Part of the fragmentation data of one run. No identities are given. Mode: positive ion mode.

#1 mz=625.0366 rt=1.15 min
455.987	2
475.993	2
477.989	4
540.006	11
558.016	4
622.029	100
623.032	19

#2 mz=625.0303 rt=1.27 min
393.972	3
413.978	2
475.995	2
477.990	5
540.007	11
558.017	4
622.029	100
623.032	20

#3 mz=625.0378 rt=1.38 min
393.969	3
455.987	3
475.994	3
477.991	5
540.007	12
558.018	4
622.029	100
623.031	20

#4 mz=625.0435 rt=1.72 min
393.970	3
475.994	3
477.991	4
540.006	11
558.018	4
622.029	100
623.031	18

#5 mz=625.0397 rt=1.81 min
393.972	2
475.994	2
477.989	4
540.006	12
558.018	4
622.029	100
623.032	18

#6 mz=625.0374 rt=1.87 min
393.970	2
475.993	2
477.990	5
540.006	12
558.016	4
622.029	100
623.031	18

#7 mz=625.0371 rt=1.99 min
393.972	3
413.976	2
455.988	2
475.997	2
477.989	4
540.007	11
558.019	4
622.029	100
623.032	18

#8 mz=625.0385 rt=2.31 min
393.971	2
455.988	2
475.994	3
477.990	5
540.006	12
558.016	4
622.029	100
623.032	20

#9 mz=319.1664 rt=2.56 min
119.060	19
202.015	4
219.113	82
220.115	13
248.020	6
272.072	3
319.165	100

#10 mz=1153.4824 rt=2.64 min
100.076	8
111.044	4
126.050	6
190.107	100
200.056	5
218.065	42
219.070	5
286.091	15
304.101	8
328.101	7
346.110	13
364.124	24
1153.491	27

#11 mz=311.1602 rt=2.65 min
111.053	9
112.041	6
136.041	4
193.097	22
209.129	14
211.109	23
212.120	4
293.148	8
309.183	11
311.162	100

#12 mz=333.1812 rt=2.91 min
84.080	5
133.075	6
233.102	6
233.130	56
234.133	4
245.128	4
318.182	5
333.181	100

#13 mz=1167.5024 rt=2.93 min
100.075	8
110.060	4
126.054	6
138.055	2
140.070	4
158.080	6
171.065	2
182.046	2
189.074	3
190.107	100
191.110	9
200.055	5
210.074	2
218.065	46
219.070	4
260.076	4
284.078	2
286.093	13
287.096	2
302.086	2
304.102	15
310.094	6
328.103	10
346.113	29
347.118	3
364.124	18
365.127	2
552.189	5
698.251	2
887.346	3
1167.498	17

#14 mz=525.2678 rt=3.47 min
84.080	8
129.104	5
137.059	6
166.092	6
185.060	6
194.116	30
196.131	23
211.145	10
213.152	6
239.139	71
240.143	20
263.173	7
333.195	11
334.192	6
336.188	27
337.177	13
358.172	11
361.179	7
378.214	9
379.210	5
396.224	39
397.226	12
465.235	13
466.217	20
467.224	8
508.222	5
523.258	9
525.267	100

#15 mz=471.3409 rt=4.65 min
119.084	27
121.100	27
145.102	31
147.115	55
149.132	31
157.100	31
159.116	42
163.144	30
173.132	25
177.163	25
189.163	53
203.177	51
406.330	24
452.314	45
471.334	100

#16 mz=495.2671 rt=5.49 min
492.361	100

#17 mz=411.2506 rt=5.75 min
411.201	3
411.250	100

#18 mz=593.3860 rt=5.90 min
455.283	16
593.389	100

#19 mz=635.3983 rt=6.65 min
577.386	5
635.399	100

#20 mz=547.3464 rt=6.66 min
489.347	14
547.345	100

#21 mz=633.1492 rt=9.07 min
82.943	4
633.150	100

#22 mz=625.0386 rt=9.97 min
393.971	2
475.995	3
477.991	4
540.007	10
558.017	3
622.029	100
623.031	18

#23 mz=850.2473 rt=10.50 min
147.067	4
149.044	12
221.083	4
223.064	20
224.066	5
225.046	9
239.091	6
267.000	9
268.000	4
281.051	13
283.046	6
285.012	15
286.012	7
295.103	4
297.083	6
299.062	23
300.063	9
301.059	6
341.018	15
342.012	9
355.071	100
356.069	34
357.069	20
359.031	18
360.028	8
361.026	5
362.029	4
371.102	35
372.103	14
373.093	11
415.037	7
429.090	26
431.089	8
445.116	11
446.118	11
447.122	4

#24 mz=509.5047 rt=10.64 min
226.217	25
227.220	8
243.244	5
253.264	21
254.248	100
255.251	18
256.262	2
271.274	11
272.286	2
281.295	16
282.242	3
282.280	93
283.283	20
299.310	9
309.324	4
310.310	20
311.315	5
318.791	3
327.343	3
408.788	2
507.323	2
509.503	4

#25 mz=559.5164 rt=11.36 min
107.965	1
559.518	100

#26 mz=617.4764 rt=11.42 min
186.968	2
351.959	4
393.962	3
415.983	4
455.988	4
476.005	4
477.991	8
478.980	3
540.006	21
558.012	3
558.487	2
559.518	100
560.519	38
561.526	5
615.576	3

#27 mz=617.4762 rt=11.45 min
248.985	4
331.959	5
393.974	10
413.973	12
475.994	6
477.988	6
540.006	40
558.013	8
559.521	100
560.523	27
561.515	10
562.532	4

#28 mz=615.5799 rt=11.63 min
559.519	4
615.581	100

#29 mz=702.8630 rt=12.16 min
90.976	5
158.964	26
226.951	100
227.957	3
228.958	3
294.939	3
362.925	13
430.911	8

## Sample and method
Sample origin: Mus musculus
MS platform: maXis
Run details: latitude and longitude as deposited: 34.15 N, 118.14 W; extract: 50% methanol; material: fecal pellet; treatment: DREADD stimulation; method: C18 UHPLC maXis positive; time: post-injection day 5; genotype: ChAT-Cre
Study: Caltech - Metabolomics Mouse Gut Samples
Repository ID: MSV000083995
